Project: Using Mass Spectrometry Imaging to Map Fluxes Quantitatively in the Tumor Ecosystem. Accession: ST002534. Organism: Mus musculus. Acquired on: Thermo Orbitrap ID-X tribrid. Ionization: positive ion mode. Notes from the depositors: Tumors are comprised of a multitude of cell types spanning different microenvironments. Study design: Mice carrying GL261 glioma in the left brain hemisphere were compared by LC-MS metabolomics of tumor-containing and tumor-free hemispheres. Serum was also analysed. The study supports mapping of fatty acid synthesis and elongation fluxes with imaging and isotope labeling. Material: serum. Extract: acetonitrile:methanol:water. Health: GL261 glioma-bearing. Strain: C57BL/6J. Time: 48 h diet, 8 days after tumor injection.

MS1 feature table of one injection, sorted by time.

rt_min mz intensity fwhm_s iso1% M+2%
11.15 552.857 1.3e4 71 - -
11.15 188.958 7.7e3 237 - -
11.15 170.154 4.7e3 67 - -
11.18 100.087 5.8e3 47 - -
11.22 137.071 9.2e4 18 7 -
11.22 104.071 7.5e4 237 - -
11.22 308.091 1.7e4 16 - -
11.22 99.092 1.3e4 231 - -
11.22 872.950 9.2e3 29 - -
11.22 720.932 8.2e3 29 - -
11.22 168.077 6.8e3 27 - -
11.22 211.169 4.9e3 27 - -
11.22 72.044 4.7e3 20 - -
11.22 244.191 4.7e3 20 - -
11.26 698.950 1.7e4 29 - -
11.26 521.010 6.7e3 20 - -
11.26 107.049 5.2e3 33 - -
11.29 499.041 1.5e5 24 9 -
11.29 156.077 7.9e4 24 - -
11.29 521.023 4.1e4 27 - -
11.29 184.073 1.5e4 20 - -
11.29 843.092 1.4e4 20 - -
11.29 540.997 1.2e4 24 - -
11.29 191.077 1.1e4 22 - -
11.29 845.056 1.1e4 20 - -
11.29 198.079 6.8e3 38 - -
11.29 133.076 5.8e3 53 - -
11.33 194.085 1.1e5 27 - -
11.33 323.077 1.0e5 20 8 -
11.33 821.110 4.8e4 20 24 -
11.33 112.087 3.7e4 27 - -
11.33 130.089 3.3e4 18 - -
11.33 667.128 2.8e4 18 - -
11.33 405.025 1.1e4 24 - -
11.33 130.092 7.8e3 11 - -
11.33 733.129 7.1e3 13 - -
11.33 124.040 6.9e3 124 - -
11.33 361.024 6.1e3 20 - -
11.33 511.139 5.8e3 9 - -
11.33 218.211 4.9e3 38 - -
11.37 358.201 1.2e5 15 14 -
11.37 645.146 1.1e5 15 16 -
11.37 293.218 8.8e4 11 13 -
11.37 469.182 8.4e4 15 15 -
11.37 345.059 7.1e4 22 - -
11.37 147.109 6.7e4 11 - -
11.37 148.110 5.4e4 15 - -
11.37 112.076 5.4e4 18 - -
11.37 101.107 5.2e4 20 - -
11.37 147.109 4.9e4 9 - -
11.37 791.252 3.5e4 13 21 -
11.37 169.095 2.8e4 15 - -
11.37 669.092 2.7e4 18 - -
11.37 191.103 2.3e4 18 - -
11.37 102.091 2.3e4 22 - -
11.37 491.164 1.9e4 13 - -
11.37 94.065 1.8e4 22 - -
11.37 270.148 1.7e4 27 - -
11.37 383.044 1.6e4 18 - -
11.37 147.107 1.6e4 15 - -
11.37 147.119 1.6e4 15 - -
11.37 729.190 1.5e4 11 - -
11.37 718.199 1.2e4 11 - -
11.37 234.077 1.2e4 20 - -
11.37 813.233 1.2e4 11 - -
11.37 493.140 1.0e4 11 - -
11.37 112.095 7.5e3 197 - -
11.37 158.081 5.7e3 98 - -
11.37 134.060 5.4e3 18 - -
11.40 147.116 5.6e4 18 - -
11.40 147.117 4.5e4 18 - -
11.40 147.117 2.7e4 18 - -
11.40 130.090 1.9e4 15 - -
11.40 365.045 1.4e4 18 - -
11.40 345.046 1.4e4 20 - -
11.40 212.089 1.2e4 27 - -
11.40 131.083 1.2e4 13 - -
11.40 85.065 1.2e4 22 - -
11.40 130.091 1.0e4 13 - -
11.40 67.054 9.9e3 18 - -
11.40 817.171 8.7e3 9 - -
11.40 226.086 6.9e3 13 - -
11.40 174.077 6.7e3 24 - -
11.44 130.089 3.6e4 15 - -
11.44 84.082 3.1e4 13 - -
11.44 195.088 1.2e4 156 - -
11.44 212.101 1.1e4 20 - -
11.44 85.078 1.0e4 13 - -
11.44 170.092 4.0e3 29 - -
11.48 137.060 2.1e4 33 - -
11.48 522.986 1.8e4 27 - -
11.48 154.086 1.6e4 420 - -
11.48 367.041 1.3e4 24 - -
11.48 212.101 1.1e4 24 - -
11.48 544.968 9.5e3 27 - -
11.48 172.097 7.1e3 239 - -
11.48 170.065 5.9e3 49 - -
11.48 168.102 5.8e3 139 - -
11.48 212.103 4.9e3 15 - -
11.48 212.164 4.7e3 33 - -
11.48 175.148 4.3e3 18 - -
11.51 675.005 4.5e4 29 - -
11.51 850.969 1.5e4 13 - -
11.51 543.005 1.0e4 16 - -
11.51 128.143 6.4e3 132 - -
11.51 290.186 4.9e3 16 - -
11.51 182.154 4.8e3 33 - -
11.55 696.987 2.2e4 31 - -
11.55 308.091 1.8e4 13 - -
11.55 444.332 7.7e3 18 - -
11.55 252.074 5.3e3 24 - -
11.55 132.081 4.7e3 13 - -
11.59 200.128 6.8e3 231 - -
11.59 220.133 6.5e3 130 - -
11.59 488.358 6.5e3 101 - -
11.59 718.969 5.5e3 9 - -
11.63 177.125 7.3e4 9 - -
11.63 206.154 5.1e3 29 - -
11.66 178.129 9.5e4 7 - -
11.66 97.005 5.3e3 119 - -
11.70 182.118 7.5e3 130 - -
11.70 121.076 6.5e3 196 - -
11.70 121.065 5.7e3 47 - -
11.70 215.175 4.2e3 18 - -
11.74 175.114 4.9e4 7 - -
11.74 176.967 3.2e4 36 - -
11.74 149.023 1.7e4 418 - -
11.74 144.979 1.1e4 56 - -
11.74 878.974 1.1e4 13 - -
11.74 179.118 5.4e3 56 - -
11.74 198.112 5.4e3 67 - -
11.74 136.087 4.8e3 16 - -
11.74 181.097 4.5e3 31 - -
11.74 239.164 4.2e3 18 - -
11.77 180.136 1.1e5 13 - -
11.77 70.065 9.5e4 18 - -
11.77 197.101 2.7e4 18 - -
11.77 527.047 2.0e4 18 - -
11.77 157.108 2.0e4 13 - -
11.77 703.011 1.9e4 20 46 -
11.77 550.992 1.4e4 18 - -
11.77 351.083 1.4e4 18 - -
11.77 724.993 1.4e4 15 - -
11.77 392.915 1.1e4 116 - -
11.77 148.112 1.1e4 143 - -
11.77 130.109 9.5e3 71 - -
11.77 149.060 9.2e3 420 - -
11.77 144.066 9.2e3 248 - -
11.77 124.059 9.1e3 274 - -
11.77 549.029 8.4e3 15 - -
11.77 107.070 8.3e3 388 - -
11.77 133.101 7.7e3 192 - -
11.77 140.071 6.8e3 239 - -
11.77 169.097 6.6e3 119 - -
11.77 193.134 6.5e3 121 - -
11.77 125.082 6.3e3 116 - -
11.77 234.149 6.2e3 18 - -
11.77 208.133 6.0e3 15 - -
11.77 259.975 5.7e3 112 - -
11.77 133.076 5.5e3 151 - -
11.77 236.909 5.0e3 13 - -
11.81 130.098 1.5e5 15 - -
11.81 159.096 6.6e4 15 15 12
11.81 175.114 6.1e4 13 - -
11.81 175.123 5.1e4 13 21 67
11.81 131.101 4.4e4 13 - -
11.81 181.139 3.5e4 13 - -
11.81 114.103 2.0e4 15 - -
11.81 373.065 1.5e4 15 - -
11.81 198.104 1.3e4 13 - -
11.81 175.112 1.2e4 20 - -
11.81 726.956 1.2e4 15 - -
11.81 120.102 1.0e4 168 - -
11.81 85.076 9.6e3 229 - -
11.81 572.974 8.8e3 9 - -
11.81 277.180 7.9e3 250 - -
11.81 135.117 5.8e3 31 - -
11.81 161.107 5.4e3 24 - -
11.81 157.086 5.4e3 13 - -
11.81 147.092 5.4e3 38 - -
11.81 135.092 5.1e3 18 - -
11.85 176.127 2.1e4 15 - -
11.85 115.106 8.2e3 11 - -
11.85 209.103 7.2e3 172 - -
11.85 416.215 6.2e3 123 - -
11.85 148.087 6.1e3 114 - -
11.85 179.126 5.9e3 22 - -
11.85 674.723 5.6e3 18 - -
11.85 72.044 5.3e3 33 - -
11.89 175.124 2.8e4 18 - -
11.89 175.125 1.5e4 13 - -
11.89 144.986 1.2e4 56 - -
11.89 218.211 6.9e3 125 - -
11.89 178.950 6.2e3 119 - -
11.89 395.047 6.0e3 11 - -
11.89 244.191 5.9e3 110 - -
11.89 168.077 5.6e3 128 - -
11.89 725.996 5.4e3 13 - -
11.92 145.097 6.2e3 73 - -
11.92 163.087 6.1e3 24 - -
11.92 149.096 5.2e3 33 - -
11.92 211.169 4.7e3 13 - -
11.96 189.135 5.0e4 18 - -
11.96 190.138 2.2e4 18 - -
11.96 149.931 6.5e3 138 - -
11.96 166.107 4.6e3 27 - -
11.96 239.128 4.4e3 34 - -
12.00 176.976 3.1e4 54 - -
12.00 176.967 3.1e4 56 - -
12.00 128.082 1.9e4 250 - -
12.00 352.948 7.4e3 80 - -
12.00 634.793 6.6e3 98 - -
12.03 572.850 6.7e3 94 - -
12.03 88.113 5.7e3 51 - -
12.03 142.123 5.5e3 58 - -
12.03 193.159 4.1e3 34 - -
12.07 176.978 7.5e3 36 - -
12.07 212.164 4.8e3 92 - -
12.07 108.056 4.7e3 31 - -
12.07 375.921 4.7e3 22 - -
12.11 390.882 1.0e4 119 - -
12.14 728.809 3.0e4 114 - -
12.14 750.791 1.9e4 116 - -
12.14 145.108 1.1e4 40 - -
12.14 240.142 7.5e3 123 - -
12.14 158.081 5.7e3 110 - -
12.14 100.087 5.5e3 27 - -
12.14 133.063 5.0e3 33 - -
12.14 184.133 5.0e3 36 - -
12.14 674.722 3.9e3 29 - -
12.18 574.827 3.2e4 119 - -
12.18 454.858 1.2e4 96 - -
12.18 99.080 6.2e3 45 - -
12.18 150.077 6.2e3 252 - -
12.18 251.122 5.6e3 18 - -
12.18 99.067 5.4e3 56 - -
12.18 153.085 5.3e3 78 - -
12.18 629.838 3.8e3 20 - -
12.22 236.938 1.4e5 119 - -
12.22 394.891 9.1e4 119 - -
12.22 416.873 4.8e4 119 - -
12.22 176.967 3.0e4 29 - -
12.22 253.964 1.8e4 123 - -
12.22 214.927 1.6e4 121 - -
12.22 393.907 1.3e4 119 - -
12.22 612.811 9.5e3 105 - -
12.22 390.891 7.9e3 112 - -
12.22 354.908 5.5e3 87 - -
12.22 133.086 4.9e3 92 - -
12.26 550.869 1.4e4 114 - -
12.26 131.082 5.7e3 90 - -
12.26 412.864 4.9e3 20 - -
12.26 588.837 4.8e3 34 - -
12.29 552.845 6.9e4 114 - -
12.29 314.915 7.6e3 112 - -
12.29 209.165 5.6e3 138 - -
12.29 494.850 4.7e3 22 - -
12.29 373.322 4.6e3 25 - -
12.29 210.113 4.0e3 20 - -
12.29 376.921 4.0e3 38 - -
12.33 528.899 1.5e5 119 - -
12.33 550.881 9.2e4 119 - -
12.33 374.905 2.4e4 121 - -
12.33 354.939 2.1e4 119 - -
12.33 411.918 1.8e4 119 - -
12.33 445.233 1.4e4 147 - -
12.33 165.113 4.6e3 31 - -
12.33 95.997 4.3e3 38 - -
12.37 704.863 6.2e4 119 - -
12.37 254.948 3.6e4 121 - -
12.37 158.962 6.8e3 27 - -
12.37 192.159 6.4e3 221 - -
12.37 318.300 3.9e3 25 - -
12.37 354.915 3.8e3 20 - -
12.41 174.113 4.8e3 18 - -
12.44 160.072 8.2e3 20 - -
12.44 149.096 4.2e3 16 - -
12.52 770.764 6.0e3 81 - -
12.52 237.937 5.8e3 112 - -
12.52 553.846 4.6e3 51 - -
12.55 226.122 1.6e4 112 - -
12.55 160.080 9.9e3 27 - -
12.55 144.986 9.1e3 43 - -
12.59 137.107 4.3e3 22 - -
12.63 160.072 1.1e4 25 - -
12.63 530.903 5.7e3 107 - -
12.70 164.007 1.1e4 81 - -
12.70 87.044 5.4e3 63 - -
12.70 161.073 5.1e3 16 - -
12.74 177.102 1.3e5 43 9 -
12.74 176.967 3.1e4 54 - -
12.74 162.009 2.7e4 78 - -
12.74 132.081 1.1e4 56 - -
12.74 115.054 1.0e4 49 - -
12.74 116.002 7.9e3 321 - -
12.74 157.029 7.3e3 132 - -
12.74 566.846 6.4e3 96 - -
12.74 673.779 5.5e3 139 - -
12.74 149.096 4.5e3 49 - -
12.78 353.939 2.1e4 121 - -
12.78 141.051 1.7e4 247 - -
12.78 160.080 1.0e4 36 - -
12.78 178.086 6.3e3 18 - -
12.78 454.871 6.0e3 72 - -
12.78 117.057 6.0e3 36 - -
12.78 494.850 5.3e3 16 - -
12.78 551.885 5.1e3 36 - -
12.78 128.107 4.9e3 101 - -
12.78 103.054 4.3e3 27 - -
12.82 104.107 6.2e4 9 - -
12.82 255.945 1.9e4 121 - -
12.82 880.827 1.4e4 114 - -
12.82 148.076 1.0e4 76 - -
12.82 259.190 1.0e4 370 - -
12.82 116.107 5.8e3 96 - -
12.82 155.118 5.6e3 81 - -
12.82 159.068 5.6e3 27 - -
12.82 369.962 5.2e3 29 - -
12.82 168.066 4.6e3 9 - -
12.82 474.268 4.3e3 38 - -
12.85 103.956 3.6e4 256 - -
12.85 250.941 6.8e3 61 - -
12.85 252.940 6.4e3 47 - -
12.85 299.258 6.2e3 179 - -
12.85 134.060 5.5e3 65 - -
12.85 108.056 5.2e3 63 - -
12.85 792.747 4.7e3 27 - -
12.85 208.133 4.5e3 36 - -
12.85 260.970 3.9e3 29 - -
12.85 149.132 3.9e3 29 - -
12.85 210.087 3.6e3 29 - -
12.89 112.039 5.8e3 136 - -
12.89 174.113 4.5e3 27 - -
12.93 115.123 6.2e3 76 - -
12.93 206.154 5.6e3 81 - -
12.93 162.112 4.4e3 36 - -
12.93 150.066 4.3e3 70 - -
12.93 318.300 4.0e3 20 - -
12.97 473.265 1.2e4 181 - -
12.97 184.133 4.8e3 23 - -
13.00 176.976 3.1e4 61 - -
13.00 728.823 8.8e3 52 - -
13.00 352.948 6.9e3 25 - -
13.00 277.199 6.1e3 172 - -
13.00 225.196 5.2e3 65 - -
13.00 116.080 4.6e3 65 - -
13.00 200.128 4.5e3 43 - -
13.04 552.857 3.2e4 101 - -
13.04 276.930 3.0e4 121 - -
13.04 412.873 9.2e3 99 - -
13.04 418.869 4.1e3 11 - -
13.04 134.118 3.9e3 43 - -
13.04 161.107 3.9e3 34 - -
13.08 100.024 1.4e4 127 - -
13.08 283.175 5.2e3 54 - -
13.08 167.118 4.6e3 40 - -
13.08 197.117 4.6e3 67 - -
13.08 375.921 4.2e3 40 - -
13.12 588.837 4.4e3 13 - -
13.15 726.845 4.4e4 116 - -
13.15 179.118 5.0e3 70 - -
13.15 258.978 4.7e3 49 - -
13.15 99.080 4.7e3 31 - -
13.15 72.044 4.7e3 52 - -
13.19 176.979 7.3e3 49 - -
13.19 148.087 5.2e3 45 - -
13.19 95.997 4.1e3 27 - -
13.23 122.099 9.5e3 60 - -
13.23 236.909 7.9e3 94 - -
13.23 176.980 5.6e3 52 - -
13.23 187.144 4.8e3 92 - -
13.23 209.117 4.6e3 38 - -
13.23 211.169 4.3e3 13 - -
13.23 435.930 3.9e3 27 - -
13.23 124.112 3.6e3 13 - -
13.27 104.107 4.8e4 9 - -
13.27 73.076 7.5e3 20 - -
13.27 124.040 5.6e3 143 - -
13.27 198.112 4.4e3 27 - -
13.27 676.712 3.8e3 18 - -
13.30 96.081 6.6e3 130 - -
13.30 246.206 5.3e3 103 - -
13.30 121.065 5.2e3 81 - -
13.30 168.066 4.3e3 27 - -
13.30 241.965 4.1e3 25 - -
13.30 209.154 4.1e3 25 - -
13.30 103.054 4.1e3 38 - -
13.30 373.322 4.1e3 25 - -
13.30 201.160 3.4e3 20 - -
13.34 376.893 5.3e4 110 - -
13.34 236.950 3.4e4 92 - -
13.34 176.977 1.8e4 36 - -
13.34 252.074 5.8e3 101 - -
13.38 259.966 1.4e5 103 3 -
13.38 235.966 9.9e4 94 - -
13.38 574.839 1.9e4 61 - -
13.38 120.024 7.4e3 81 - -
13.38 198.079 7.1e3 114 - -
13.38 412.864 5.9e3 56 - -
13.38 125.038 5.7e3 11 - -
